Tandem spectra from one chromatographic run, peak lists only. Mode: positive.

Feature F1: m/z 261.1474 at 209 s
MZ | Rel. Int.
98.976 | 100
99.981 | 38
140.006 | 40
141.002 | 36
159.001 | 37
159.998 | 19
160.038 | 46
198.164 | 13
201.018 | 17
201.051 | 13

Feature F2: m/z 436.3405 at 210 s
MZ | Rel. Int.
113.135 | 3
149.022 | 48
149.045 | 3
167.032 | 13
271.975 | 5
279.172 | 8
332.030 | 2
391.281 | 46
419.307 | 2
436.338 | 100

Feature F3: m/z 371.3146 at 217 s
MZ | Rel. Int.
101.061 | 27
111.044 | 34
129.054 | 82
147.066 | 25
241.184 | 22
259.187 | 21
266.995 | 22
311.315 | 18
355.072 | 16
371.317 | 100

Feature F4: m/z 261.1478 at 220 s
MZ | Rel. Int.
98.975 | 100
99.979 | 29
140.001 | 24
141.006 | 22
158.998 | 18
159.033 | 20
159.997 | 12
160.036 | 19
201.020 | 18
201.059 | 22

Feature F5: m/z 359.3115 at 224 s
MZ | Rel. Int.
166.073 | 13
213.958 | 8
229.099 | 13
256.963 | 20
265.058 | 14
267.256 | 10
298.957 | 11
341.304 | 40
342.094 | 100
359.308 | 34

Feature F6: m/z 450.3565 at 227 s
MZ | Rel. Int.
59.063 | 100
60.063 | 9
60.082 | 10
133.082 | 9
149.031 | 10
347.318 | 45
347.338 | 11
367.210 | 10
391.280 | 16
433.389 | 31

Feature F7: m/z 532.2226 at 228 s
MZ | Rel. Int.
147.020 | 11
147.111 | 3
165.031 | 5
228.994 | 3
305.035 | 7
361.098 | 8
401.125 | 5
417.159 | 79
515.349 | 4
532.220 | 100

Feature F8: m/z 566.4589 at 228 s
MZ | Rel. Int.
311.294 | 100
549.437 | 27
566.459 | 73

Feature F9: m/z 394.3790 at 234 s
MZ | Rel. Int.
59.063 | 45
149.023 | 73
150.026 | 70
151.028 | 100
152.031 | 33
169.038 | 19
195.121 | 12
377.252 | 17
377.272 | 20
394.381 | 47

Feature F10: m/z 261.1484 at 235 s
MZ | Rel. Int.
98.975 | 100
99.978 | 30
140.001 | 24
141.003 | 22
158.993 | 16
159.033 | 29
160.001 | 16
160.036 | 27
201.059 | 19
201.084 | 14

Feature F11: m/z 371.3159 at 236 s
MZ | Rel. Int.
59.063 | 19
83.051 | 13
101.062 | 44
111.045 | 31
129.053 | 100
147.063 | 27
241.175 | 29
259.187 | 24
354.337 | 19
355.067 | 21

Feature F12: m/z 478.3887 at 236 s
MZ | Rel. Int.
88.113 | 100
311.294 | 16
461.380 | 5
478.387 | 73

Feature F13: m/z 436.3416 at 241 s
MZ | Rel. Int.
57.071 | 2
71.086 | 2
113.134 | 3
149.023 | 67
167.032 | 12
261.148 | 3
279.157 | 7
391.280 | 63
419.319 | 5
436.339 | 100

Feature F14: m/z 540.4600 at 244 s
MZ | Rel. Int.
89.062 | 2
102.129 | 72
191.099 | 10
211.096 | 3
231.128 | 4
327.197 | 30
372.946 | 9
480.256 | 10
523.348 | 5
540.468 | 100

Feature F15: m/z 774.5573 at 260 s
MZ | Rel. Int.
184.073 | 22
756.550 | 69
774.557 | 100

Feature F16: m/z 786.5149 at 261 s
MZ | Rel. Int.
59.062 | 6
184.073 | 10
335.255 | 32
335.274 | 6
337.269 | 31
601.491 | 5
601.516 | 10
695.468 | 4
769.496 | 10
786.517 | 100

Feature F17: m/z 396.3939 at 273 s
MZ | Rel. Int.
59.062 | 100
69.070 | 3
303.300 | 4
321.316 | 4
338.337 | 19
338.375 | 4
379.319 | 4
396.396 | 85

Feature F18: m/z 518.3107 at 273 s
MZ | Rel. Int.
180.973 | 4
180.982 | 16
360.323 | 100
360.356 | 3
458.284 | 22
518.309 | 96

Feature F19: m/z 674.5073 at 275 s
MZ | Rel. Int.
184.076 | 14
185.081 | 9
614.176 | 100
614.218 | 9
616.137 | 9
616.180 | 6
657.454 | 3
674.517 | 23

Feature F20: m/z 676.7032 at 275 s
MZ | Rel. Int.
303.302 | 6
304.306 | 5
321.311 | 11
322.318 | 10
338.340 | 100
339.344 | 94
616.174 | 12
617.181 | 10

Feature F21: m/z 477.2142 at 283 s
MZ | Rel. Int.
215.142 | 10
223.051 | 17
243.171 | 5
271.205 | 17
279.113 | 24
305.030 | 15
335.178 | 50
361.096 | 37
417.156 | 100
477.221 | 4

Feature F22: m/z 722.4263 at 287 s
MZ | Rel. Int.
100.112 | 1
102.128 | 22
509.181 | 3
565.247 | 2
621.305 | 45
722.423 | 100

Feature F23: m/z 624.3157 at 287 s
MZ | Rel. Int.
281.119 | 2
337.186 | 2
455.126 | 4
456.137 | 2
510.182 | 3
511.191 | 10
512.189 | 16
567.255 | 3
568.254 | 12
624.316 | 100

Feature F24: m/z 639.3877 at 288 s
MZ | Rel. Int.
223.051 | 4
335.176 | 5
336.180 | 6
453.121 | 5
454.125 | 8
509.183 | 12
510.187 | 29
565.245 | 5
566.249 | 29
622.310 | 100

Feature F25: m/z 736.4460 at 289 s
MZ | Rel. Int.
116.083 | 5
116.109 | 8
116.145 | 100
547.468 | 52
621.306 | 35
622.311 | 26

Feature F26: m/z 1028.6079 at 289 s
MZ | Rel. Int.
509.180 | 5
565.245 | 5
619.330 | 2
621.306 | 100
638.333 | 42
1028.610 | 18

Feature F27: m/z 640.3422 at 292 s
MZ | Rel. Int.
454.123 | 2
455.128 | 3
510.187 | 8
511.190 | 15
566.250 | 3
567.252 | 14
622.313 | 2
623.314 | 100
640.341 | 19

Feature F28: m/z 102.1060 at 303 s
MZ | Rel. Int.
58.067 | 2
60.047 | 100
60.083 | 18

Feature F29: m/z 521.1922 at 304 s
MZ | Rel. Int.
147.020 | 12
147.122 | 6
165.031 | 5
305.024 | 6
312.913 | 4
361.109 | 12
380.858 | 4
417.157 | 100
460.919 | 7
521.194 | 64

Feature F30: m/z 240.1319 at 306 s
MZ | Rel. Int.
85.040 | 38
127.086 | 73
139.047 | 3
149.019 | 2
157.954 | 4
157.972 | 3
180.976 | 2
181.101 | 3
198.091 | 12
240.134 | 100

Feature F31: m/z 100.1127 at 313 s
MZ | Rel. Int.
53.041 | 4
55.057 | 100
58.068 | 5
83.087 | 79
100.113 | 95

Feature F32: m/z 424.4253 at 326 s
MZ | Rel. Int.
59.063 | 100
89.058 | 16
239.144 | 65
250.252 | 13
295.104 | 28
355.241 | 16
364.252 | 68
389.306 | 20
407.335 | 33
424.420 | 48

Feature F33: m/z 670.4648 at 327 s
MZ | Rel. Int.
119.085 | 16
267.269 | 2
385.301 | 2
413.326 | 9
515.370 | 5
519.372 | 4
533.374 | 12
653.435 | 100
670.465 | 44

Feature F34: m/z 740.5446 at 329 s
MZ | Rel. Int.
88.111 | 13
88.119 | 2
350.348 | 7
740.548 | 100

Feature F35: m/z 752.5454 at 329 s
MZ | Rel. Int.
146.981 | 10
547.470 | 22
569.451 | 80
693.443 | 100

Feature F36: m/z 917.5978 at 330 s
MZ | Rel. Int.
219.172 | 49
468.216 | 16
469.360 | 29
470.368 | 78
524.271 | 32
631.329 | 20
753.538 | 11
770.503 | 13
887.470 | 19
917.591 | 100

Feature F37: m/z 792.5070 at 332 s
MZ | Rel. Int.
310.270 | 5
385.273 | 27
431.228 | 2
490.290 | 14
601.522 | 2
607.537 | 2
693.433 | 3
752.515 | 3
754.509 | 2
792.509 | 100

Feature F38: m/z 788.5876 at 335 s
MZ | Rel. Int.
184.073 | 15
601.521 | 3
602.533 | 4
603.525 | 22
730.536 | 100

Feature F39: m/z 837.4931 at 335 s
MZ | Rel. Int.
547.469 | 2
569.453 | 6
651.518 | 3
651.542 | 2
652.536 | 43
693.448 | 11
752.517 | 42
834.806 | 1
837.500 | 100

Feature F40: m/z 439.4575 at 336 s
MZ | Rel. Int.
88.113 | 85
89.059 | 2
152.030 | 2
239.163 | 25
352.348 | 27
404.318 | 15
422.343 | 17
439.457 | 100

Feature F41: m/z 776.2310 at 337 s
MZ | Rel. Int.
281.053 | 14
340.290 | 15
355.068 | 24
371.098 | 29
429.087 | 16
503.107 | 15
617.178 | 31
638.162 | 13
741.195 | 21
776.230 | 100

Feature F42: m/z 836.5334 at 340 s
MZ | Rel. Int.
573.482 | 3
595.472 | 11
651.534 | 100
719.455 | 7
719.488 | 3
749.437 | 2
778.533 | 51

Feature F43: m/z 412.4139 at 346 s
MZ | Rel. Int.
57.071 | 2
83.085 | 2
88.116 | 2
100.112 | 11
212.237 | 44
227.197 | 18
230.248 | 13
371.288 | 4
395.287 | 9
412.411 | 100

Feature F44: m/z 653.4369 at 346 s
MZ | Rel. Int.
105.070 | 10
653.435 | 100

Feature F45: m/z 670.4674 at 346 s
MZ | Rel. Int.
105.070 | 10
413.324 | 10
533.381 | 12
547.358 | 3
651.369 | 2
653.436 | 100
670.468 | 55

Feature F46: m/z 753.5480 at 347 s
MZ | Rel. Int.
654.438 | 15
666.475 | 10
667.492 | 13
668.491 | 7
725.543 | 6
725.567 | 8
726.565 | 14
727.561 | 12
727.595 | 13
753.551 | 100

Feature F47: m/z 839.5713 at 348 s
MZ | Rel. Int.
184.075 | 8
579.531 | 100
653.533 | 4
654.541 | 11
756.548 | 8
779.501 | 6
780.563 | 5
781.556 | 57
822.547 | 11
839.568 | 43

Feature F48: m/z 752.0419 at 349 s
MZ | Rel. Int.
542.482 | 7
543.500 | 4
595.461 | 15
666.458 | 7
666.483 | 12
719.445 | 7
719.470 | 4
725.549 | 100
726.551 | 18
752.039 | 32

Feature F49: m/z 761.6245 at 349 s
MZ | Rel. Int.
184.072 | 25
702.446 | 2
703.566 | 100
744.557 | 2
761.618 | 13

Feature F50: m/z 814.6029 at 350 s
MZ | Rel. Int.
184.072 | 12
756.549 | 100
814.596 | 33

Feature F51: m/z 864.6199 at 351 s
MZ | Rel. Int.
184.072 | 10
520.507 | 3
522.520 | 4
604.540 | 15
779.545 | 5
804.518 | 3
804.549 | 4
806.568 | 100
846.617 | 15
864.612 | 31

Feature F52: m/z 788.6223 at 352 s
MZ | Rel. Int.
184.072 | 10
603.530 | 45
647.500 | 100

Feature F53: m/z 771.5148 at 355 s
MZ | Rel. Int.
184.071 | 11
185.070 | 1
195.001 | 9
337.292 | 1
338.280 | 1
577.513 | 6
585.563 | 4
599.505 | 2
754.529 | 3
771.511 | 100

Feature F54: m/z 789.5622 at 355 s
MZ | Rel. Int.
184.071 | 3
603.531 | 11
604.533 | 100
648.500 | 22

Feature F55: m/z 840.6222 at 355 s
MZ | Rel. Int.
184.073 | 13
651.532 | 2
654.541 | 2
655.556 | 3
782.566 | 100
840.612 | 26

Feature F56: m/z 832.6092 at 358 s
MZ | Rel. Int.
184.073 | 100
733.541 | 6
733.570 | 4
745.471 | 67
830.006 | 7

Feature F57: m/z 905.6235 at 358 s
MZ | Rel. Int.
341.304 | 3
342.306 | 3
627.531 | 16
628.536 | 100
888.566 | 17

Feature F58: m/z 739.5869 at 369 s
MZ | Rel. Int.
556.506 | 56
598.492 | 3
678.344 | 3
680.492 | 100

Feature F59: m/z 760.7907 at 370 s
MZ | Rel. Int.
86.097 | 2
125.000 | 6
184.072 | 100
185.075 | 51
186.077 | 24
758.146 | 11

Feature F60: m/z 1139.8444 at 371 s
MZ | Rel. Int.
184.072 | 19
629.546 | 20
739.567 | 14
758.567 | 100
758.590 | 19
759.561 | 35
760.538 | 11
760.562 | 29
761.576 | 8
763.576 | 11

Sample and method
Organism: Homo sapiens
Material: plasma
Study: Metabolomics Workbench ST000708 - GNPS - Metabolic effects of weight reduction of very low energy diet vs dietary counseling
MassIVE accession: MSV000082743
